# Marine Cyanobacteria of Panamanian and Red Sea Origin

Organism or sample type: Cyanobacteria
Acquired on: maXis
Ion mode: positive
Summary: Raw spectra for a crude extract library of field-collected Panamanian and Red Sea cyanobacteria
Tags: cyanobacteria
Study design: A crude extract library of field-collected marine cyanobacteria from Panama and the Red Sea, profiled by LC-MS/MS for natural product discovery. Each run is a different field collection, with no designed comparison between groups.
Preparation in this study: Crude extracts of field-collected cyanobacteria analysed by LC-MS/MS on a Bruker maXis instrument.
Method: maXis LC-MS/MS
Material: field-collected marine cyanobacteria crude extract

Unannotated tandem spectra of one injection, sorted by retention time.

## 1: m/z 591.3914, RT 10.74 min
111.0777=26; 133.1009=16; 159.1135=17; 167.0702=27; 168.0714=20; 175.0402=26; 183.0609=16; 187.0809=18; 193.0502=42; 195.0684=24; 211.0592=26; 213.0716=45; 219.2107=15; 229.0652=29; 261.2191=42; 311.2557=136; 335.2148=17; 335.2562=133; 336.2535=24; 337.1485=20; 423.2046=26; 479.2612=142; 480.2625=20; 481.2798=62; 482.2805=21; 486.3620=20; 531.3671=26; 535.3269=28; 571.4691=54; 572.4703=31; 574.5140=18; 579.9056=15; 588.4144=22; 589.3015=33; 589.4434=335; 591.3853=999

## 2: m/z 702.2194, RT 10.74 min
149.0454=153; 150.0448=72; 167.0542=89; 207.0315=91; 223.0647=341; 224.0653=124; 225.0420=299; 239.0943=63; 266.9981=225; 268.9911=83; 281.0507=345; 282.0469=105; 285.0096=327; 286.0123=60; 287.0089=66; 297.0816=178; 299.0622=405; 300.0628=97; 301.0585=84; 341.0184=154; 355.0705=619; 356.0703=156; 357.0657=138; 359.0285=221; 360.0273=127; 371.1021=999; 372.1031=269; 373.0987=203; 429.0876=309; 430.0919=156; 431.0875=95; 445.1192=653; 446.1216=426; 447.1142=111; 519.1370=86; 702.2100=81

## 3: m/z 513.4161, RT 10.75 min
172.0352=27; 307.0126=28; 510.3134=24; 510.3527=29; 510.4591=19; 511.3580=22; 513.4125=999

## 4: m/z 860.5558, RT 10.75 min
118.9447=83; 212.1226=82; 275.1315=84; 286.1725=68; 303.2018=84; 314.1715=118; 316.1704=61; 322.1471=80; 332.1784=184; 342.1676=100; 354.1704=121; 360.1773=237; 378.1862=129; 388.2424=105; 396.2025=108; 415.1728=121; 416.1726=84; 416.2388=76; 439.2167=79; 522.9738=84; 527.3082=96; 674.6234=101; 676.3375=65; 684.4601=61; 688.3974=87; 689.4273=74; 693.3644=90; 732.4361=83; 738.4937=88; 740.5062=84; 798.5133=176; 800.5231=220; 801.5200=124; 801.5681=67; 858.5328=341; 860.5494=999

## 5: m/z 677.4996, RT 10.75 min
115.0853=58; 176.0810=40; 189.0867=32; 193.0882=168; 215.0634=30; 219.0626=40; 221.0879=52; 233.0813=43; 237.0661=43; 239.0908=219; 240.0986=32; 252.0872=29; 267.2017=39; 279.0830=62; 287.1483=37; 294.1331=54; 307.1574=34; 320.1491=31; 335.2186=42; 361.2360=29; 362.1548=41; 362.2343=38; 422.2563=51; 502.3154=52; 507.2868=31; 535.4807=48; 565.2997=30; 567.3193=42; 617.4064=34; 644.8138=40; 674.4595=189; 674.5924=39; 675.4108=30; 675.4636=181; 675.5503=34; 677.4929=999

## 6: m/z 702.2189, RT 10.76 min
149.0456=141; 207.0330=76; 223.0645=448; 224.0641=119; 225.0446=158; 226.0451=82; 266.9993=180; 268.0002=79; 281.0510=214; 282.0504=81; 283.0520=74; 285.0111=331; 286.0104=75; 297.0818=269; 298.0831=68; 299.0632=383; 300.0651=122; 301.0557=64; 341.0185=187; 342.0145=93; 355.0706=538; 356.0721=169; 357.0673=69; 359.0293=226; 360.0283=72; 361.0259=90; 371.1024=999; 372.1024=367; 373.0999=309; 429.0890=357; 430.0883=142; 431.0877=67; 445.1225=423; 446.1207=265; 447.1213=159; 702.2161=67

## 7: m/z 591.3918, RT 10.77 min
121.0656=38; 135.1250=42; 139.0791=36; 140.0870=38; 149.0612=32; 156.0774=57; 165.0540=49; 167.0713=51; 195.0652=109; 211.0576=69; 213.0762=192; 243.1177=32; 250.1897=42; 287.1407=38; 309.1317=46; 311.2528=32; 313.3048=35; 318.1810=53; 337.1681=59; 369.1487=47; 419.2400=57; 420.2456=32; 421.2539=63; 422.2664=49; 463.3092=38; 464.2976=31; 477.3177=54; 479.2631=101; 481.2668=52; 482.2698=49; 532.3680=42; 533.3811=56; 588.4197=68; 589.3073=51; 589.4446=999; 591.3853=678

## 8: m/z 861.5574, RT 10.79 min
107.0501=73; 149.0616=85; 163.1140=198; 219.1736=123; 267.1230=84; 323.1859=68; 415.1755=955; 416.1808=241; 471.2386=723; 472.2419=213; 473.2445=73; 527.3013=999; 528.3030=404; 529.3091=101; 563.2290=152; 565.2342=72; 581.2386=168; 582.2439=101; 583.3662=97; 619.2884=189; 637.2995=293; 638.3047=165; 675.3493=178; 676.3553=90; 693.3627=805; 694.3660=313; 695.3648=122; 731.4152=251; 732.4167=135; 749.4244=771; 750.4291=452; 751.4258=171; 787.4792=100; 800.5232=92; 859.5308=139; 861.5523=374

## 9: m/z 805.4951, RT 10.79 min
122.0939=61; 149.0596=111; 163.1116=294; 184.0726=999; 196.0736=58; 205.1244=90; 206.1223=77; 219.1700=87; 249.1132=56; 250.1174=80; 267.1228=57; 273.1977=56; 291.2126=57; 365.1964=60; 415.1735=594; 416.1763=137; 471.2362=500; 472.2418=135; 527.2999=625; 528.3024=275; 529.3088=71; 563.2271=101; 581.2353=142; 619.2891=59; 622.3083=62; 633.3684=67; 634.3709=62; 637.3004=337; 638.2989=158; 639.3089=71; 675.3529=116; 693.3652=166; 694.3645=202; 731.4158=156; 749.4185=116; 750.4397=75

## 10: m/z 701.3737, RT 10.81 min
235.1799=20; 246.1584=14; 267.2076=16; 282.1343=23; 283.1438=14; 289.1888=257; 290.1927=45; 327.1369=12; 374.1909=16; 383.1605=10; 399.1544=83; 400.1588=17; 401.1505=18; 410.1723=163; 411.1735=38; 412.1678=54; 435.1317=33; 436.1342=12; 437.1268=21; 446.1465=36; 448.1453=22; 467.1965=21; 557.3565=17; 593.3323=292; 594.3373=105; 595.3317=120; 596.3323=32; 629.3097=259; 630.3134=109; 631.3093=169; 632.3108=44; 633.3055=28; 673.3607=40; 674.3601=17; 675.3589=23; 701.3685=999

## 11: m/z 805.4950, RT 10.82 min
107.0499=143; 122.0943=75; 146.9858=78; 147.0793=115; 149.0564=129; 163.1112=173; 164.1197=143; 184.0741=999; 185.0772=242; 244.1583=76; 309.1419=105; 415.1739=516; 416.1750=179; 421.2404=76; 471.2354=444; 472.2417=116; 526.0482=76; 527.3052=229; 528.1982=78; 529.2134=76; 563.2175=169; 581.2396=138; 619.2888=86; 633.3465=95; 637.3002=227; 638.3118=84; 675.3508=145; 681.4185=103; 693.3635=287; 694.3607=90; 732.4072=135; 749.4237=86; 750.4073=79; 803.5369=141; 803.5776=109; 805.5019=362

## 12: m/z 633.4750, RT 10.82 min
142.0589=14; 155.0673=14; 171.0588=17; 200.0992=38; 243.1227=30; 289.1914=13; 507.3272=22; 508.3293=17; 545.3943=12; 630.3358=14; 631.4370=23; 633.4702=999

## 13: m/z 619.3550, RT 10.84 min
249.8912=20; 279.2289=184; 280.2358=30; 281.2320=15; 284.3070=25; 327.1323=101; 328.1355=44; 329.1306=36; 330.1246=23; 343.1315=29; 363.1125=30; 364.1155=24; 365.1047=33; 378.2719=20; 567.3372=31; 568.3273=21; 569.3450=16; 575.9739=21; 583.3721=74; 584.3806=15; 585.3696=19; 616.4191=14; 617.3950=21; 617.4709=25; 619.3514=999

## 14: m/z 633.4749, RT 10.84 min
142.0608=23; 155.0665=23; 171.0641=14; 186.0868=17; 199.0939=15; 200.1030=13; 287.1458=13; 449.2592=13; 509.3275=11; 628.8749=17; 631.4464=18; 631.5378=16; 633.4709=999

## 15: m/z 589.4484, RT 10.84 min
127.0346=28; 155.0676=17; 156.0750=52; 165.0505=26; 171.0647=20; 177.0569=21; 186.0880=33; 194.0446=16; 207.1366=17; 211.0577=64; 213.0753=17; 233.0509=21; 243.1322=15; 267.1259=19; 279.1508=18; 320.1662=20; 327.1555=15; 335.2166=18; 337.1663=19; 367.1385=15; 368.1529=14; 377.2113=17; 391.2101=19; 392.2909=19; 419.2395=19; 463.3036=32; 479.2583=40; 533.3698=25; 586.3967=18; 587.2336=15; 587.3317=28; 587.4050=15; 587.4412=15; 587.4996=24; 589.4440=999

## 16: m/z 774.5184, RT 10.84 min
168.0807=32; 173.0812=34; 184.0734=197; 185.0812=44; 195.0056=58; 213.0956=35; 242.1532=39; 243.1424=51; 260.1654=75; 270.1490=70; 277.1097=125; 278.1121=35; 288.1572=56; 289.1637=68; 295.1165=43; 306.1682=58; 314.1373=33; 316.1541=37; 332.1498=45; 334.1650=104; 352.1752=84; 353.1778=50; 430.2109=40; 490.2332=43; 542.3447=59; 602.3665=43; 603.3757=44; 654.4661=40; 662.3823=54; 712.4857=52; 714.4910=203; 715.4857=68; 771.6110=49; 772.4932=156; 772.5704=47; 774.5126=999

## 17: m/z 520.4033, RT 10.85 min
149.0969=110; 152.1082=42; 173.0911=51; 181.1208=53; 190.1207=99; 191.1088=86; 209.1224=64; 250.1438=259; 251.1402=77; 271.1631=45; 278.1378=145; 296.1464=169; 297.1584=65; 408.2722=72; 517.3704=172; 518.3813=72; 520.4001=999

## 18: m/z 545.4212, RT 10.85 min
121.1003=47; 158.9739=40; 419.2820=40; 474.2935=38; 542.3033=27; 542.3727=40; 542.5211=25; 543.3436=61; 543.3862=58; 545.4169=999

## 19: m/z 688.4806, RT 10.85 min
159.0825=55; 161.0941=46; 177.0908=54; 187.0763=152; 189.0928=61; 205.0857=292; 215.0678=59; 223.0970=108; 224.1038=46; 233.0815=358; 251.0918=999; 252.0938=92; 269.1028=397; 305.1723=63; 306.1288=45; 307.1559=73; 325.1649=161; 347.1502=69; 459.2747=121; 460.2758=59; 497.3138=45; 498.3589=56; 516.3289=59; 519.2950=199; 571.3945=63; 572.3984=64; 574.3328=52; 575.3525=47; 579.3130=95; 619.3480=46; 628.4517=137; 631.4180=270; 632.4208=115; 685.4298=44; 686.4580=277; 688.4763=486

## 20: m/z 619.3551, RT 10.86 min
113.0195=39; 123.1185=38; 207.2145=25; 225.2209=29; 255.1137=33; 257.1088=19; 261.1830=21; 279.2306=171; 280.2373=49; 291.0930=28; 311.2649=23; 327.1349=139; 328.1328=17; 329.1337=68; 341.0930=17; 343.1159=15; 363.1069=30; 365.1090=45; 381.3324=16; 550.3204=15; 567.3422=17; 583.3766=91; 585.3719=44; 586.3757=14; 615.4515=22; 617.4662=77; 619.3506=999

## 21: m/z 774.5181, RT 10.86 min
168.0817=30; 184.0734=219; 203.1044=28; 216.0992=40; 242.1535=49; 260.1666=41; 270.1476=40; 277.1057=72; 288.1611=65; 289.1626=45; 295.1183=70; 306.1709=61; 316.1589=63; 332.1486=29; 334.1646=118; 335.1640=39; 352.1770=71; 353.1827=44; 389.1956=35; 430.2173=29; 487.2919=27; 490.2411=29; 542.3611=33; 600.3599=35; 602.3661=66; 603.3686=27; 654.4681=87; 662.4189=42; 663.3894=30; 714.4900=134; 715.4904=51; 716.4973=39; 771.5458=29; 772.5015=135; 772.5875=29; 774.5136=999

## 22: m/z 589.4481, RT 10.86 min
127.0389=15; 137.0566=17; 138.0625=13; 142.0558=25; 156.0784=26; 164.1076=16; 165.0556=31; 167.0649=13; 171.0617=13; 186.0869=25; 186.1357=16; 194.1281=15; 199.0959=25; 211.0580=26; 212.0632=14; 279.1497=24; 307.1133=12; 335.2165=52; 336.2215=29; 337.2231=20; 367.1510=15; 369.3284=16; 391.2874=13; 405.2439=25; 418.2407=15; 419.2419=16; 463.3021=39; 474.2996=18; 475.3059=17; 479.2614=47; 480.2619=26; 531.3624=13; 535.3204=13; 586.3936=17; 587.3882=23; 589.4435=999

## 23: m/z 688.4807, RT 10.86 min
161.0961=48; 177.0915=46; 187.0752=176; 189.0897=111; 205.0857=187; 223.0963=215; 233.0814=321; 234.0835=84; 234.1529=46; 251.0918=999; 252.0939=101; 262.1398=40; 269.1029=528; 270.1046=88; 290.1369=56; 307.1539=47; 308.1516=79; 325.1653=131; 407.1674=57; 459.2713=97; 516.3309=136; 517.3225=40; 519.2903=234; 520.2964=46; 571.3977=140; 572.3984=56; 574.3351=47; 576.3500=79; 579.3150=141; 628.4603=88; 629.4594=106; 631.4211=226; 632.4208=96; 685.4342=54; 686.4611=179; 688.4761=735

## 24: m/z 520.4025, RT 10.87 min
93.0718=91; 108.0883=88; 123.0531=88; 139.0885=78; 149.0959=54; 150.0651=91; 150.0943=82; 163.1090=147; 173.0919=131; 190.0551=84; 190.1250=148; 191.1043=170; 208.1303=144; 209.1172=67; 210.1843=120; 232.1289=102; 233.1344=60; 237.1111=52; 250.1427=561; 251.1471=87; 271.1496=68; 278.1413=105; 296.1503=67; 362.2665=76; 398.3089=78; 408.2668=57; 409.2805=53; 517.3693=84; 517.8456=68; 520.4012=999

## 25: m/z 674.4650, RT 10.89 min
121.0676=116; 147.1266=128; 165.0949=121; 170.0866=94; 177.1115=99; 191.1090=132; 194.1245=258; 205.0892=94; 207.1489=123; 208.1324=284; 223.0856=184; 237.1111=278; 238.1143=116; 250.1420=307; 293.1751=276; 294.1268=177; 294.1872=103; 312.1456=177; 317.2169=94; 334.2061=260; 335.2175=215; 349.2286=105; 361.2574=213; 381.3370=204; 421.2598=220; 433.3384=139; 529.3754=107; 565.2961=94; 605.3976=253; 606.4111=143; 665.3311=132; 670.5548=103; 671.4675=99; 672.4573=119; 672.5372=240; 674.4598=999

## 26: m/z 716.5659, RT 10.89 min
45.9468=114; 104.1101=102; 145.0496=82; 149.1380=130; 184.0743=999; 239.2316=100; 297.2390=197; 307.0907=98; 335.2146=102; 336.2354=104; 339.2912=353; 340.3020=114; 378.2754=124; 405.1208=114; 437.2100=86; 477.2015=138; 495.2136=88; 519.3882=92; 533.2637=136; 549.4806=375; 550.4887=100; 551.3021=102; 575.5423=361; 576.5426=155; 577.5200=197; 589.3307=84; 607.3431=164; 610.4671=168; 630.4113=122; 645.4060=146; 646.4100=171; 713.4591=231; 713.6179=96; 714.4943=124; 714.7043=88; 716.5593=303

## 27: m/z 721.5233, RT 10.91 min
107.0835=58; 119.0834=55; 126.0648=53; 135.1156=76; 184.0747=352; 221.0842=39; 237.2192=68; 239.2368=50; 279.2574=39; 365.1340=64; 446.3469=53; 463.2954=41; 495.2206=72; 497.2394=44; 533.2758=40; 547.3354=37; 549.3477=44; 549.4872=483; 550.4863=268; 551.4863=38; 576.5280=38; 578.5610=37; 589.3321=49; 607.3427=190; 608.3451=77; 646.3840=40; 664.4053=55; 717.5062=90; 718.4762=83; 718.5748=82; 719.4653=703; 719.8046=80; 721.5231=999

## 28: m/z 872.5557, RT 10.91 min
225.1339=65; 252.1341=65; 282.1577=71; 298.1757=63; 308.1646=110; 310.1785=58; 321.1912=71; 326.1804=67; 344.1848=89; 372.1777=260; 373.2350=69; 390.1885=139; 391.1891=89; 392.1971=83; 401.2693=65; 424.2473=65; 426.9286=74; 432.2378=72; 464.2618=88; 531.2833=72; 620.4366=76; 641.3937=71; 700.4269=71; 752.5139=79; 753.5406=73; 754.5203=58; 761.4322=75; 791.5832=71; 792.5843=97; 812.5232=150; 813.5522=216; 814.5621=72; 815.5310=75; 815.5761=85; 869.5865=122; 872.5485=999

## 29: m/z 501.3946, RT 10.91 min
169.0584=54; 187.0590=63; 222.0810=79; 244.1270=77; 338.3080=77; 499.3753=58; 501.3892=999

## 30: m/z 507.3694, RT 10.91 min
381.7992=58; 395.2460=60; 467.7853=104; 485.8102=53; 505.3480=336; 507.3640=999
